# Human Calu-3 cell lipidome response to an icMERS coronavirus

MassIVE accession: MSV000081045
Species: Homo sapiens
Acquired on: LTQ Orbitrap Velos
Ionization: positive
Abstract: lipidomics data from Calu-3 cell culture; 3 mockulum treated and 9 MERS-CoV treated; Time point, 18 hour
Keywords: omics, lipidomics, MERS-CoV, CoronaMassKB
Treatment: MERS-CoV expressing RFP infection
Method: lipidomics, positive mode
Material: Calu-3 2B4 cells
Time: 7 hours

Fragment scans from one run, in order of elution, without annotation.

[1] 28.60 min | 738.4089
peak_mz          rel. int. (%)
=================================
191.143          2
213.125          12
530.260          1
548.273          19
738.407          100

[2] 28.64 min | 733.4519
peak_mz          rel. int. (%)
=================================
183.994          100
185.087          11
495.259          8
592.814          10
613.855          12
614.561          13
618.529          8
645.732          9
651.584          11
660.454          8
671.714          11
672.890          8
673.591          15
674.319          8
675.541          11
689.763          15
715.584          18
716.578          67

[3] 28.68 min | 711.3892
peak_mz          rel. int. (%)
=================================
369.227          16
424.451          5
427.393          4
447.347          4
554.706          4
596.583          5
599.590          4
613.691          9
626.347          9
639.394          4
650.893          4
651.555          11
653.401          100
655.539          3
668.764          3
692.681          10
693.505          9
694.440          6

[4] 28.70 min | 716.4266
peak_mz          rel. int. (%)
=================================
165.071          10
184.202          6
189.093          7
191.056          11
207.096          62
285.185          9
398.304          6
410.263          100
508.461          11
511.035          6
546.660          9
548.281          34
604.454          21
631.050          6
656.624          8
659.443          7
660.504          35
699.602          25

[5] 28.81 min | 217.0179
peak_mz          rel. int. (%)
=================================
83.115           6
110.934          19
115.137          12
128.997          3
129.945          3
143.113          3
147.079          6
154.977          94
156.073          6
157.128          44
157.984          7
173.116          83
175.138          10
176.036          6
197.937          5
199.088          100
200.175          5
215.025          5

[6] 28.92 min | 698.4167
peak_mz          rel. int. (%)
=================================
191.151          6
283.289          3
452.269          14
508.372          25
586.390          7
600.623          8
613.112          3
642.364          100
653.451          3
663.537          2
680.559          4
681.443          6

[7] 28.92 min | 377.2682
peak_mz          rel. int. (%)
=================================
128.954          100
149.023          88
206.977          31
234.916          21
305.176          14
355.695          13

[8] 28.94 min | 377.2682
peak_mz          rel. int. (%)
=================================
85.035           48
99.064           43
113.038          97
127.041          20
141.051          18
148.997          31
191.153          17
233.067          20
247.073          100
261.083          90
292.042          22
292.927          46
317.189          21
321.273          20
331.320          23
333.286          36
359.300          97
360.299          43

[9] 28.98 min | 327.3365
peak_mz          rel. int. (%)
=================================
165.060          4
175.070          7
177.058          8
197.169          4
199.217          4
236.286          4
251.091          36
251.996          10
253.035          54
268.098          5
269.120          5
283.267          4
284.140          6
285.352          9
292.060          5
310.315          66
311.337          100
312.247          8

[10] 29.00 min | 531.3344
peak_mz          rel. int. (%)
=================================
327.080          17
363.378          18
391.371          24
405.139          18
407.277          22
415.182          24
446.308          23
446.986          28
449.230          42
455.276          18
471.487          45
472.330          20
473.423          23
474.427          23
486.580          25
495.470          16
513.312          100
514.354          83

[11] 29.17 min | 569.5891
peak_mz          rel. int. (%)
=================================
128.954          3
164.919          2
193.049          2
267.737          2
284.294          52
285.298          100
286.301          52
346.924          2
376.805          2
551.301          2

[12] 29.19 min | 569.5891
peak_mz          rel. int. (%)
=================================
284.313          53
285.300          100
286.300          52
551.469          2

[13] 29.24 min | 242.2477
peak_mz          rel. int. (%)
=================================
88.104           10
98.079           8
102.131          34
140.083          13
143.058          11
154.993          13
173.038          17
182.150          21
183.076          8
185.125          7
195.200          13
196.232          16
199.086          9
200.141          7
206.116          10
207.161          42
224.169          54
225.167          100

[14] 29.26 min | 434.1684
peak_mz          rel. int. (%)
=================================
96.903           3
98.984           33
124.016          3
126.852          3
128.953          11
134.152          3
163.060          17
212.960          3
237.079          100
255.210          3
279.720          3
281.853          3
328.257          5
348.007          3
365.304          3
382.075          3

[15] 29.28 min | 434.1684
peak_mz          rel. int. (%)
=================================
237.083          26
320.983          4
323.025          8
325.126          3
385.145          100
415.310          3
417.240          24

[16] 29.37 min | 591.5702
peak_mz          rel. int. (%)
=================================
251.306          4
306.252          45
307.339          100
308.284          71
313.094          5
349.404          6
506.310          9
507.147          18
529.579          4
531.462          8
532.135          6
533.941          8
556.540          6
569.412          6
573.523          40
574.484          30
575.585          5
582.945          5

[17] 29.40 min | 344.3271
peak_mz          rel. int. (%)
=================================
167.049          2
173.096          10
201.127          100
219.138          6
256.206          2

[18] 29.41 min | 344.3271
peak_mz          rel. int. (%)
=================================
106.114          4
149.101          5
173.222          15
201.198          100
218.198          4
219.237          5
235.100          5
255.263          3
257.152          3
260.164          5
271.249          4
275.279          4
287.298          8
288.356          3
300.330          4
301.175          4
326.373          28
327.318          36

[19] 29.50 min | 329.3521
peak_mz          rel. int. (%)
=================================
128.954          13
135.131          17
148.119          10
149.111          23
169.167          17
203.159          14
207.134          16
219.232          14
244.991          26
253.089          67
254.239          18
255.131          43
270.057          98
271.095          23
274.254          27
285.272          23
312.319          100
313.317          58

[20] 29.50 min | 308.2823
peak_mz          rel. int. (%)
=================================
113.110          2
123.031          3
164.920          3
233.814          2
273.257          9
291.268          11
308.281          100

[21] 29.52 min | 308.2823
peak_mz          rel. int. (%)
=================================
83.031           5
149.057          9
165.156          4
169.109          4
179.177          6
203.003          4
209.232          4
221.222          4
224.181          5
226.247          5
233.086          3
248.050          7
251.218          4
252.108          5
267.223          7
273.195          16
290.214          30
291.279          100

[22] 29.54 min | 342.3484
peak_mz          rel. int. (%)
=================================
81.112           5
93.104           4
111.095          3
119.078          4
134.939          3
178.213          4
212.111          3
256.300          5
268.320          10
282.247          20
284.128          3
286.277          9
287.190          3
298.337          16
300.367          32
314.350          5
324.353          100
325.243          18

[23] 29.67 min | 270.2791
peak_mz          rel. int. (%)
=================================
102.128          11
158.208          16
163.120          9
164.121          10
197.062          9
207.013          8
210.215          8
211.034          15
213.954          10
229.151          10
233.271          11
234.173          25
235.219          29
239.121          7
245.091          8
252.237          75
253.211          100
254.176          9

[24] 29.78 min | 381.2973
peak_mz          rel. int. (%)
=================================
177.166          5
195.174          6
207.196          6
209.129          5
265.169          7
275.248          8
293.238          8
309.347          18
321.235          12
325.191          9
339.302          7
345.382          17
346.322          6
349.327          5
353.377          5
363.412          100
364.428          18
373.284          5

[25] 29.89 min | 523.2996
peak_mz          rel. int. (%)
=================================
115.006          3
116.981          16
193.022          9
221.079          12
247.115          2
297.205          4
309.261          8
323.168          2
325.193          39
401.227          100
505.373          8

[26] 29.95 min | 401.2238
peak_mz          rel. int. (%)
=================================
177.104          2
207.142          2
229.162          4
235.287          2
255.024          2
259.112          3
289.144          6
311.320          7
327.306          2
341.072          8
345.131          100
346.117          15
355.423          5
356.212          2
359.198          4
365.394          11
383.426          31
384.354          7

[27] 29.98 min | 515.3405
peak_mz          rel. int. (%)
=================================
179.136          5
307.265          3
367.406          2
371.447          7
373.354          3
403.324          4
430.172          10
433.228          3
441.407          28
443.281          2
456.904          2
459.338          100
470.670          4
471.298          4
480.270          2
497.387          38
498.506          4
506.807          6

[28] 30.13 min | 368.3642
peak_mz          rel. int. (%)
=================================
122.983          5
236.004          4
242.260          5
251.057          8
257.214          6
265.166          5
287.075          8
295.363          8
303.090          5
309.094          16
322.392          6
327.202          11
333.262          12
336.346          7
341.393          23
348.229          4
350.357          100
351.272          29

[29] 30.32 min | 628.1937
peak_mz          rel. int. (%)
=================================
206.993          11
222.974          63
241.028          11
341.353          39
342.317          11
355.113          20
371.085          100
435.723          12
445.204          53
504.429          10
543.282          13
554.639          9
568.524          16
581.069          9
593.239          50
609.627          17
610.599          74
611.528          51

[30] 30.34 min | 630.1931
peak_mz          rel. int. (%)
=================================
225.005          23
321.146          23
357.099          36
371.210          29
372.211          42
373.104          25
441.263          24
517.551          42
543.412          36
545.168          34
546.403          33
570.385          33
572.396          39
585.882          28
595.278          51
611.646          36
612.558          100
613.401          25

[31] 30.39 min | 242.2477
peak_mz          rel. int. (%)
=================================
101.985          12
127.999          14
130.146          12
164.102          17
169.105          32
172.156          20
182.107          21
183.108          28
186.193          22
187.041          14
196.177          14
199.146          16
200.135          55
207.150          17
212.190          12
213.197          13
224.162          82
225.066          100

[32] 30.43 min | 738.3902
peak_mz          rel. int. (%)
=================================
209.011          2
380.255          2
432.391          3
496.418          4
545.325          4
546.314          4
548.294          36
549.413          10
584.404          3
623.626          4
653.382          5
656.858          6
680.152          4
694.308          4
695.428          100
696.463          2
701.712          4
720.544          20

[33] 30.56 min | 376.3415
peak_mz          rel. int. (%)
=================================
109.047          5
151.083          4
210.230          5
273.340          4
291.109          6
293.286          11
295.210          5
302.224          7
314.290          6
317.154          14
319.328          4
321.262          18
333.262          6
341.374          8
357.334          6
358.306          37
359.373          100
360.234          10

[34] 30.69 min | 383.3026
peak_mz          rel. int. (%)
=================================
177.097          5
213.063          5
248.156          4
259.161          4
281.184          5
295.247          11
301.363          6
309.305          6
315.252          4
323.212          100
324.265          9
338.140          3
341.358          15
342.357          4
347.403          7
355.411          12
365.301          73
366.451          10

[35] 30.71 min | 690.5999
peak_mz          rel. int. (%)
=================================
184.042          25
330.375          83
331.262          36
381.164          30
384.446          28
406.105          41
407.370          34
502.593          25
505.525          33
526.679          22
592.476          22
630.559          100
632.461          53
634.785          35
636.340          32
663.625          25
672.682          84
673.390          48

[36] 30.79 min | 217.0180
peak_mz          rel. int. (%)
=================================
109.083          4
110.998          8
115.045          3
123.070          3
124.999          2
133.091          5
135.121          4
147.000          5
154.963          100
157.053          100
160.172          5
161.099          4
172.980          98
175.201          25
183.125          10
184.087          3
185.151          4
199.034          95

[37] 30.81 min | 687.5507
peak_mz          rel. int. (%)
=================================
329.225          100
381.267          41
403.233          14

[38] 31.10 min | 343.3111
peak_mz          rel. int. (%)
=================================
123.135          13
161.042          11
173.118          13
215.046          22
227.154          13
240.238          15
243.160          18
255.211          14
259.220          28
269.299          52
283.199          20
287.298          21
293.309          39
297.335          12
311.259          100
325.380          90
326.311          24
341.252          12

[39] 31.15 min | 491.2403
peak_mz          rel. int. (%)
=================================
142.939          4
164.921          4
169.026          3
184.889          3
184.986          9
206.977          9
207.975          3
208.984          5
223.978          8
224.979          100
263.236          2
329.244          3
378.189          3
379.193          4
487.211          11
489.224          37
491.240          62

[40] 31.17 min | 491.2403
peak_mz          rel. int. (%)
=================================
164.911          6
169.073          14
185.009          8
206.938          28
329.400          6
337.288          7
371.293          6
392.420          7
431.333          26
433.312          11
434.419          18
435.290          36
447.435          8
473.482          100
474.519          15
482.868          12
488.279          7
489.315          38

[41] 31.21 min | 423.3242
peak_mz          rel. int. (%)
=================================
203.167          3
247.218          4
255.172          3
283.255          6
297.318          4
319.394          7
321.366          4
333.370          3
361.442          5
365.299          9
377.450          7
381.140          5
382.327          46
387.441          14
395.432          3
405.398          100
406.368          16
414.941          4

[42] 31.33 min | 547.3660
peak_mz          rel. int. (%)
=================================
158.942          5
164.835          7
180.943          5
240.874          6
263.023          5
263.953          6
443.272          17
462.099          6
485.408          20
487.475          24
489.413          30
501.574          7
502.443          10
510.273          9
517.369          14
529.444          100
530.492          42
531.316          6

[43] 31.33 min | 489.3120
peak_mz          rel. int. (%)
=================================
222.977          40
223.978          14
224.979          5
265.061          3
321.125          32
377.188          100
433.250          15
485.206          2
487.221          6

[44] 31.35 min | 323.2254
peak_mz          rel. int. (%)
=================================
109.101          1
111.116          1
123.117          1
149.129          1
180.986          1
247.764          1
260.130          1
264.986          1
323.225          100

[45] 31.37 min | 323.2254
peak_mz          rel. int. (%)
=================================
95.077           4
111.112          5
123.070          4
165.081          6
185.082          5
193.031          5
207.112          4
239.278          6
261.155          5
263.209          10
265.216          5
266.202          4
267.163          6
281.136          12
287.238          11
305.275          68
306.264          24
323.227          100

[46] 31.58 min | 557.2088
peak_mz          rel. int. (%)
=================================
183.172          15
339.948          16
538.101          4
539.537          27
540.200          100

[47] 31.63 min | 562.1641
peak_mz          rel. int. (%)
=================================
164.921          6
334.343          8
349.257          7
361.337          69
362.285          16
421.442          12
461.410          8
477.212          11
502.380          17
504.383          16
516.548          62
517.370          100
525.545          7
526.676          7
527.539          8
543.515          32
544.477          80
545.415          11

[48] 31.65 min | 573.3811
peak_mz          rel. int. (%)
=================================
262.874          9
267.226          9
292.318          10
413.478          9
430.297          20
451.187          10
460.511          10
472.474          10
488.323          13
511.044          10
514.654          25
515.458          42
528.961          9
537.101          10
543.213          9
544.100          11
555.420          100
556.548          39

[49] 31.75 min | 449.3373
peak_mz          rel. int. (%)
=================================
181.052          5
243.138          5
291.335          10
331.182          5
337.319          6
364.942          11
367.063          5
389.270          21
391.482          24
392.394          5
393.334          15
403.415          8
413.500          10
421.519          7
423.463          6
431.461          100
432.435          13
433.130          11

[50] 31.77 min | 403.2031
peak_mz          rel. int. (%)
=================================
284.183          3
291.022          3
329.252          11
347.161          100
348.167          13
384.665          2
385.362          18
386.158          3

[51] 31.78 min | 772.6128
peak_mz          rel. int. (%)
=================================
133.086          60
177.112          16
184.073          100
273.946          4
534.610          4
626.154          4
702.693          4
769.879          5

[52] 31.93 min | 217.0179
peak_mz          rel. int. (%)
=================================
96.984           3
110.997          6
114.070          3
133.068          2
139.000          2
155.017          69
156.943          48
157.967          14
161.071          6
171.090          9
172.965          86
175.171          14
176.006          4
185.200          5
189.096          3
199.125          100
200.038          4

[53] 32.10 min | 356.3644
peak_mz          rel. int. (%)
=================================
128.881          11
207.141          14
225.227          12
228.090          7
252.063          9
256.240          14
268.055          17
269.243          11
281.194          9
295.286          7
298.877          14
310.146          26
320.270          13
321.350          20
334.351          8
338.407          100
339.291          59
340.419          11

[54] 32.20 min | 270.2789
peak_mz          rel. int. (%)
=================================
116.123          11
125.094          5
128.969          19
143.989          6
151.123          8
156.083          19
157.115          6
171.035          18
188.012          11
207.085          50
210.164          9
212.251          9
213.243          11
224.219          7
235.246          30
243.299          4
252.166          100
254.185          11

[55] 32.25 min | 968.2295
peak_mz          rel. int. (%)
=================================
276.146          3
340.048          15
594.238          100
612.282          29
613.878          5
826.165          3
848.669          4
857.432          6
880.723          2
881.619          3
883.201          5
891.888          3
906.437          3
909.406          2
910.733          5
944.969          8
949.876          5
951.292          6

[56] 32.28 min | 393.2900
peak_mz          rel. int. (%)
=================================
104.110          3
109.062          2
109.101          4
123.117          6
128.953          6
149.023          100
150.027          97
151.028          40
167.034          6
168.037          8
169.038          4
207.833          3
219.174          4
335.334          4
351.365          5
363.044          3

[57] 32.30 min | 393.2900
peak_mz          rel. int. (%)
=================================
71.055           14
113.030          35
114.130          21
148.896          86
149.914          71
150.914          44
166.995          15
167.974          13
260.991          8
262.196          11
263.136          16
279.189          18
280.164          85
281.178          100
335.319          10
337.100          5
375.323          40
376.306          20

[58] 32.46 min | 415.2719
peak_mz          rel. int. (%)
=================================
171.005          3
172.008          2
189.016          7
190.019          4
191.022          1
301.141          16
302.144          37
303.147          16
415.272          100

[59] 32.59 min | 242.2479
peak_mz          rel. int. (%)
=================================
85.120           9
141.079          15
146.948          11
171.122          9
172.221          21
182.020          23
183.069          33
184.145          18
185.057          12
186.951          11
198.913          19
206.185          9
208.098          13
210.104          16
213.218          8
215.117          11
224.144          100
225.239          88

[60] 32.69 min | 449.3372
peak_mz          rel. int. (%)
=================================
122.973          5
177.225          4
229.101          4
239.171          4
255.138          5
266.080          5
355.314          5
365.178          9
377.403          11
389.341          21
391.294          18
404.745          6
407.404          12
408.205          4
413.509          9
431.380          100
432.308          10
433.071          9

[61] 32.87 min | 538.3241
peak_mz          rel. int. (%)
=================================
104.107          51
167.980          22
184.073          6
281.052          1
283.048          1
417.041          1
477.272          23
495.282          4
538.324          100

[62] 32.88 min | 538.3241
peak_mz          rel. int. (%)
=================================
167.874          23
281.111          2
453.215          2
477.360          100
478.363          8
495.485          5
503.492          3
505.196          9
520.419          19
521.336          22

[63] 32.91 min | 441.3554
peak_mz          rel. int. (%)
=================================
129.051          1
269.171          1
283.066          1
312.024          1
315.144          1
323.281          1
326.291          1
339.291          1
356.342          1
357.000          1
381.328          2
383.188          1
385.149          4
395.408          2
415.817          1
423.364          16
424.389          4
441.359          100

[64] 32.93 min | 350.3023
peak_mz          rel. int. (%)
=================================
115.995          2
128.954          7
142.121          4
184.170          4
252.232          3
289.973          3
294.278          7
315.305          17
320.292          72
333.315          21
350.306          100

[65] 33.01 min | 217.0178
peak_mz          rel. int. (%)
=================================
110.026          6
111.026          14
122.881          6
129.060          9
129.946          6
131.064          4
133.044          8
155.064          78
157.047          68
158.012          4
173.096          79
174.980          4
176.015          5
189.193          5
198.166          9
199.160          100
200.154          17

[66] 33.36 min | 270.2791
peak_mz          rel. int. (%)
=================================
102.018          14
128.842          6
172.200          5
186.216          6
189.026          13
191.895          5
193.052          21
195.104          6
197.020          6
200.208          12
206.931          38
207.955          7
210.199          24
211.137          8
213.095          11
234.180          15
252.223          100
253.173          49

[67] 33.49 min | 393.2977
peak_mz          rel. int. (%)
=================================
113.058          9
114.086          9
149.029          24
150.041          15
151.060          19
167.208          7
193.157          8
279.168          11
280.305          17
281.243          44
307.852          8
309.073          10
333.218          13
335.364          18
337.407          9
357.428          16
375.380          100
376.359          24

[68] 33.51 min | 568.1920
peak_mz          rel. int. (%)
=================================
371.104          57
436.316          3
482.974          3
483.905          4
503.276          3
505.381          5
506.410          3
507.448          5
508.510          5
510.467          9
518.238          6
519.176          100
522.705          4
523.355          3
533.134          3
534.255          3
550.412          11
551.431          16

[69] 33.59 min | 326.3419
peak_mz          rel. int. (%)
=================================
111.126          1
123.039          1
132.979          1
136.118          2
138.176          1
151.015          1
175.008          2
224.119          1
226.275          1
250.972          14
252.220          1
264.196          1
266.025          2
267.158          4
268.200          1
308.377          12
309.239          7
326.343          100

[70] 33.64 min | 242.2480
peak_mz          rel. int. (%)
=================================
95.021           5
102.076          8
121.037          11
140.001          6
144.974          7
162.021          5
182.106          17
183.182          5
184.149          5
187.129          8
197.195          13
200.162          15
206.231          9
207.166          9
210.171          6
225.171          49
226.018          11
242.245          100

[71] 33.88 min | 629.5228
peak_mz          rel. int. (%)
=================================
128.952          1
274.241          1
314.203          1
360.166          1
363.277          1
364.278          1
386.393          1
431.336          22
444.347          1
461.334          2
475.398          9
487.398          2
517.397          36
543.461          9
557.483          1
563.613          1
614.498          2
629.520          100

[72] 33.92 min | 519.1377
peak_mz          rel. int. (%)
=================================
221.154          5
281.059          61
299.037          15
361.241          3
375.426          3
415.166          5
433.993          4
434.921          7
445.489          3
459.457          5
461.255          8
483.861          3
491.398          3
500.545          6
501.453          31
502.286          11
503.133          100
508.922          3

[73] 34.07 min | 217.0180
peak_mz          rel. int. (%)
=================================
83.095           3
101.070          2
111.071          5
129.980          5
133.155          2
155.105          62
157.180          31
158.007          11
160.002          2
170.064          2
173.076          96
175.091          12
189.228          4
199.133          100

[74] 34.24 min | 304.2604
peak_mz          rel. int. (%)
=================================
135.006          7
141.151          6
145.127          5
164.893          8
178.987          5
185.045          10
197.084          7
219.094          4
220.230          4
245.049          5
247.088          11
263.018          5
269.160          5
273.836          9
277.345          5
286.261          22
287.083          48
304.258          100
